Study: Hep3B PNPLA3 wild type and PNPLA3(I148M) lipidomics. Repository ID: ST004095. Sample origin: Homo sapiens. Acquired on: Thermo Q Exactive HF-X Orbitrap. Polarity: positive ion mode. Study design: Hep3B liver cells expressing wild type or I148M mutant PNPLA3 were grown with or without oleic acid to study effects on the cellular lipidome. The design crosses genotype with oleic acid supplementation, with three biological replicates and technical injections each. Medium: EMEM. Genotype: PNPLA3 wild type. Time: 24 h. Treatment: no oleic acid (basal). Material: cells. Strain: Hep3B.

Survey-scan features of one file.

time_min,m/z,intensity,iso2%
14.89,1005.855,1.1e6,-
14.89,781.584,7.1e5,-
14.89,778.624,7.0e5,-
14.90,729.661,1.7e6,-
14.92,1028.916,7.8e5,-
14.93,654.579,8.4e5,-
14.95,1151.814,3.0e6,26
14.95,724.605,2.0e6,-
14.95,630.618,9.4e5,-
14.95,632.597,8.2e5,-
14.95,614.587,6.9e5,-
14.96,688.587,7.0e6,13
14.96,693.543,5.7e6,12
14.96,776.616,4.9e6,-
14.96,745.656,3.7e6,-
14.96,1156.769,2.5e6,30
14.96,709.517,2.1e6,22
14.96,707.605,1.5e6,-
14.96,868.606,1.5e6,21
14.96,831.694,1.4e6,-
14.96,1027.913,1.0e6,-
14.96,1116.776,7.7e5,38
14.96,725.688,7.0e5,-
14.98,671.561,1.4e6,-
14.99,271.151,7.7e5,-
14.99,415.320,6.4e5,-
15.01,714.603,6.6e6,14
15.01,761.652,6.3e6,15
15.01,723.602,3.6e6,-
15.01,735.532,1.9e6,18
15.01,746.657,1.7e6,-
15.01,832.698,7.5e5,-
15.02,719.559,4.9e6,13
15.02,818.591,2.4e6,-
15.02,796.665,2.0e6,15
15.02,697.577,1.1e6,-
15.04,821.651,2.3e6,-
15.04,794.568,9.7e5,-
15.04,818.647,9.3e5,-
15.04,820.595,6.1e5,-
15.05,822.637,2.3e6,15
15.05,828.692,1.5e6,-
15.05,631.566,8.5e5,-
15.07,1484.919,2.3e6,37
15.07,227.070,1.4e6,-
15.08,804.590,6.9e6,19
15.08,1337.866,1.9e6,38
15.08,819.594,1.1e6,-
15.08,829.683,1.0e6,-
15.08,1354.893,9.2e5,-
15.11,1175.977,6.3e5,-
15.13,1160.003,6.6e6,33
15.13,607.470,4.4e6,12
15.13,634.489,3.6e6,-
15.13,1155.047,3.5e6,37
15.13,1150.783,1.7e6,39
15.13,848.616,9.5e5,-
15.13,1180.776,6.7e5,-
15.14,1181.063,7.7e6,35
15.14,663.453,3.6e6,12
15.14,569.514,1.2e6,-
15.14,1303.822,1.1e6,-
15.14,1201.992,1.0e6,-
15.16,679.482,1.2e6,-
15.16,723.510,8.9e5,-
15.17,595.529,3.6e6,10
15.17,680.481,2.0e6,-
15.17,688.587,1.8e6,-
15.17,604.601,1.4e6,-
15.17,635.488,1.3e6,-
15.17,214.414,8.5e5,-
15.19,1125.798,3.9e6,25
15.19,1130.753,2.5e6,26
15.19,367.321,1.3e6,-
15.19,1090.761,1.3e6,29
15.19,1228.007,1.1e6,-
15.19,705.498,7.1e5,-
15.20,1233.094,7.4e6,44
15.20,621.545,4.3e6,12
15.20,274.274,3.0e6,-
15.20,265.252,1.1e6,-
15.22,1259.109,3.5e6,44
15.22,570.457,2.1e6,-
15.22,1254.021,1.1e6,46
15.22,246.243,6.5e5,-
15.23,1264.064,6.1e6,40
15.23,802.677,1.9e6,-
15.23,584.473,1.2e6,-
15.23,752.640,7.5e5,-
15.25,645.545,7.7e6,12
15.25,770.650,2.0e6,14
15.25,1283.111,9.6e5,-
15.26,1288.066,3.6e6,39
15.26,361.273,2.3e6,-
15.26,846.637,1.6e6,-
15.26,890.663,1.4e6,-
15.26,287.237,1.1e6,-
15.26,627.533,9.1e5,-
15.26,269.226,6.3e5,-
15.28,798.600,6.0e6,16
15.28,972.734,2.7e6,24
15.28,1262.050,2.1e6,-
15.28,668.617,1.1e6,-
15.28,628.499,1.1e6,-
15.28,714.603,7.8e5,-
15.30,828.648,3.8e6,16
15.30,552.571,3.4e6,7
15.30,836.616,2.2e6,-
15.30,1312.066,1.4e6,46
15.30,311.258,1.3e6,-
15.31,824.615,4.7e6,-
15.31,730.574,1.9e6,-
15.31,808.666,1.8e6,-
15.31,806.606,1.1e6,-
15.31,891.666,9.5e5,-
15.33,826.679,4.8e6,13
15.34,688.587,2.6e6,16
15.34,352.246,8.0e5,-
15.34,646.612,7.0e5,-
15.34,988.730,6.3e5,-
15.36,693.543,2.4e6,14
15.36,709.518,9.3e5,-
15.37,825.686,2.6e6,-
15.39,822.600,1.5e6,-
15.39,271.152,9.4e5,-
15.40,1485.951,6.6e5,40
15.42,1005.857,1.1e6,-
15.42,795.636,1.1e6,-
15.42,867.666,8.3e5,-
15.43,745.656,5.7e6,-
15.43,729.660,2.5e6,-
15.43,749.607,1.4e6,-
15.43,744.649,1.4e6,-
15.43,1027.913,1.3e6,-
15.43,708.609,1.1e6,-
15.46,670.547,1.1e6,-
15.46,685.517,7.6e5,-
15.46,707.491,6.3e5,-
15.48,1134.788,4.4e6,31
15.48,664.588,2.3e6,-
15.49,946.719,3.2e6,18
15.49,1151.815,8.4e5,43
15.49,1156.769,7.3e5,35
15.51,620.598,7.0e6,9
15.51,1265.846,6.9e6,32
15.51,602.587,6.8e6,12
15.51,642.579,6.4e6,10
15.51,664.636,2.3e6,-
15.51,866.663,1.9e6,-
15.51,1325.867,1.2e6,29
15.51,1287.827,1.2e6,29
15.51,369.352,1.1e6,-
15.51,1282.873,1.1e6,35
15.51,796.669,1.0e6,-
15.51,870.625,7.2e5,-
15.51,658.554,6.5e5,-
15.53,707.606,2.0e6,-
15.53,772.621,1.4e6,-
15.53,806.606,9.9e5,-
15.53,634.613,9.9e5,-
15.53,986.885,7.5e5,-
15.53,798.637,7.0e5,-
15.54,578.587,5.0e6,9
15.54,892.652,8.8e5,-
15.54,600.571,8.3e5,-
15.54,622.627,6.7e5,-
15.56,933.270,1.8e6,76
15.56,605.512,9.7e5,-
15.56,337.274,6.6e5,-
15.57,643.527,4.6e6,11
15.57,638.572,3.5e6,-
15.59,616.564,6.9e6,8
15.59,638.619,1.8e6,-
15.59,659.501,1.5e6,14
15.59,632.537,8.5e5,-
15.59,631.527,8.0e5,-
15.59,1237.101,7.0e5,45
15.60,647.459,1.6e6,-
15.60,760.693,6.1e5,-
15.66,713.665,1.7e6,-
15.68,690.650,7.9e6,11
15.68,669.629,5.3e6,14
15.68,686.656,4.1e6,-
15.68,1314.202,2.6e6,41
15.68,684.569,2.5e6,17
15.68,874.631,1.6e6,20
15.68,972.734,1.5e6,34
15.68,610.591,1.0e6,-
15.68,1054.708,7.7e5,-
15.69,649.661,1.7e6,-
15.69,771.638,1.2e6,-
15.69,652.622,8.0e5,-
15.69,608.598,7.2e5,-
15.71,792.671,7.9e6,15
15.71,848.653,5.5e6,-
15.71,822.636,2.3e6,-
15.71,821.650,2.0e6,-
15.71,1481.272,8.9e5,-
15.72,594.582,6.0e6,-
15.72,917.682,8.0e5,-
15.72,729.691,7.3e5,-
15.72,798.598,6.5e5,-
15.72,688.663,6.2e5,-
15.74,820.508,1.5e6,-
15.74,806.938,1.4e6,-
15.74,1645.342,8.4e5,56
15.74,807.932,7.6e5,-
15.74,821.527,7.3e5,-
15.75,857.720,1.1e6,-
15.75,1429.240,7.1e5,-
15.77,1626.363,1.7e6,67
15.78,1648.344,7.5e5,72
15.80,748.621,3.9e6,-
15.80,903.653,1.5e6,-
15.80,819.693,1.4e6,20
15.80,426.319,1.1e6,-
15.80,916.677,1.1e6,-
15.80,833.160,1.1e6,-
15.80,897.635,1.1e6,-
15.80,853.643,1.1e6,-
15.80,836.169,9.7e5,-
15.80,214.411,8.5e5,-
15.80,688.586,8.1e5,-
15.80,814.111,7.6e5,-
15.80,1232.018,7.5e5,-
15.81,1444.205,9.9e5,61
15.81,203.417,9.9e5,-
15.81,214.414,8.1e5,-
15.81,971.641,7.7e5,-
15.81,1242.005,6.4e5,-
15.81,858.724,6.2e5,-
15.83,813.774,3.1e6,20
15.83,814.759,1.6e6,-
15.83,939.846,1.5e6,-
15.83,633.580,1.3e6,-
15.83,796.583,1.1e6,-
15.83,813.826,9.7e5,-
15.83,1587.280,7.8e5,-
15.84,800.616,4.6e6,-
15.84,614.484,2.1e6,-
15.84,446.832,7.0e5,-
15.84,313.273,6.6e5,-
15.86,626.572,1.1e6,-
15.86,1471.224,8.4e5,-
15.86,1455.255,7.1e5,-
15.86,750.628,6.9e5,-
15.87,652.588,2.3e6,-
15.87,1355.877,1.0e6,-
15.87,1144.770,9.5e5,-
15.87,353.305,7.4e5,-
15.87,1277.133,7.0e5,-
15.87,1251.117,6.7e5,-
15.87,647.561,6.1e5,-
15.89,1122.787,5.8e6,24
15.89,664.587,3.7e6,-
15.89,848.615,3.2e6,-
15.89,664.635,3.0e6,-
15.89,669.543,2.6e6,-
15.89,658.552,1.9e6,22
15.89,690.603,1.6e6,-
15.89,657.543,1.6e6,-
15.89,1139.814,1.3e6,-
15.89,605.511,1.0e6,-
15.89,815.640,9.8e5,-
15.89,1262.171,8.8e5,-
15.89,685.517,8.2e5,-
15.89,584.576,7.9e5,-
15.89,600.556,7.8e5,-
15.89,1225.102,6.8e5,-
15.90,604.601,5.2e6,10
15.90,748.584,2.3e6,-
15.90,695.559,8.8e5,-
15.90,339.289,7.9e5,-
15.90,627.575,6.1e5,-
15.92,775.641,8.8e5,-
15.92,823.627,7.1e5,-
15.93,825.657,2.4e6,-
15.93,631.527,1.3e6,-
15.93,716.618,1.2e6,-
15.93,1178.814,9.4e5,-
15.96,819.654,1.0e6,-
16.01,781.243,8.0e5,-
16.01,794.174,7.5e5,-
16.02,824.652,5.2e6,-
16.02,814.637,1.4e6,-
16.02,814.621,8.1e5,-
16.02,876.647,7.4e5,-
16.02,890.663,6.6e5,-
16.04,945.626,6.2e5,-
16.05,818.653,3.9e6,-
16.05,839.700,3.4e6,-
16.05,838.630,2.3e6,-
16.05,864.646,1.3e6,-
16.05,877.641,9.4e5,31
16.05,920.636,7.3e5,-
16.05,769.659,6.5e5,-
16.05,787.778,6.2e5,-
16.07,850.669,2.9e6,-
16.07,806.606,9.0e5,-
16.11,840.702,1.9e6,-
16.11,812.615,1.6e6,-
16.11,839.633,1.4e6,-
16.12,787.737,1.4e6,-
16.12,846.633,8.8e5,-
16.14,616.603,7.3e6,12
16.14,1339.883,5.7e6,35
16.14,593.598,4.1e6,12
16.14,1356.909,3.5e6,39
16.14,1361.864,2.2e6,33
16.14,678.651,1.8e6,-
16.15,892.679,4.0e6,19
16.15,960.735,1.0e6,-
16.15,672.569,8.5e5,-
16.15,615.580,8.1e5,-
16.18,810.683,5.9e6,19
16.18,1152.798,3.9e6,34
16.18,832.664,3.4e6,24
16.18,792.672,2.0e6,29
16.18,846.596,8.9e5,-
16.18,716.621,8.6e5,-
16.20,630.618,9.0e5,-
16.21,690.603,1.4e6,-
16.21,695.558,1.1e6,-
16.23,1162.818,1.5e6,27
16.24,669.542,1.6e6,-
16.26,664.588,1.4e6,-
16.26,685.517,6.4e5,-
16.29,766.656,1.6e6,-
16.29,771.610,8.6e5,-
16.30,794.642,6.9e5,-
16.32,824.697,1.0e6,21
16.32,660.629,9.1e5,-
16.33,980.278,7.3e6,82
16.33,630.579,3.2e6,12
16.33,740.639,9.8e5,-
16.33,682.611,9.1e5,-
16.33,1007.289,8.8e5,80
16.33,652.635,8.7e5,-
16.33,642.619,8.5e5,-
16.33,745.598,8.0e5,-
16.33,786.684,7.3e5,-
16.35,590.587,3.4e6,8
16.35,608.598,3.3e6,10
16.35,246.101,1.2e6,-
16.35,767.656,9.5e5,-
16.35,896.637,8.6e5,44
16.36,867.667,9.6e5,-
16.38,800.616,1.6e6,-
16.38,869.682,9.6e5,-
16.39,716.618,1.2e6,-
16.39,572.577,8.8e5,-
16.39,721.575,7.0e5,-
16.41,939.848,3.5e6,26
16.41,866.663,1.3e6,-
16.42,868.678,1.9e6,-
16.42,990.745,1.2e6,27
16.42,814.640,1.0e6,-
16.42,852.641,9.1e5,-
16.42,956.875,7.9e5,-
16.42,1459.223,6.4e5,-
16.44,806.942,7.6e5,-
16.44,820.512,7.5e5,-
16.45,1177.829,7.3e5,-
16.46,367.321,7.4e6,-
16.46,1294.112,4.9e6,39
16.46,631.565,4.5e6,11
16.46,846.622,1.9e6,18
16.46,1289.157,8.7e5,-
16.46,919.880,7.3e5,-
16.48,1158.785,5.1e6,22
16.48,687.533,5.1e6,-
16.48,632.634,2.5e6,-
16.48,1320.127,2.3e6,52
16.48,1118.792,1.8e6,33
16.48,832.621,1.4e6,-
16.48,649.577,9.5e5,-
16.48,693.614,6.6e5,-
16.51,1268.096,4.4e6,43
16.51,648.628,2.9e6,21
16.51,630.618,2.1e6,-
16.51,670.608,1.1e6,-
16.52,790.687,5.7e6,5
16.52,656.595,3.2e6,-
16.52,820.662,2.8e6,-
16.52,678.650,8.0e5,-
16.54,1216.065,7.2e6,37
16.54,313.273,6.7e6,-
16.54,635.501,4.9e6,11
16.54,780.671,4.0e6,13
16.54,1211.109,2.5e6,37
16.54,618.617,2.0e6,-
16.54,1253.134,9.5e5,43
16.54,678.603,7.8e5,-
16.54,1232.039,7.5e5,50
16.55,1242.081,7.6e6,40
16.55,339.289,7.1e6,-
16.55,605.550,6.7e6,10
16.55,830.707,3.7e6,16
16.55,1237.125,2.6e6,33
16.55,854.707,1.1e6,-
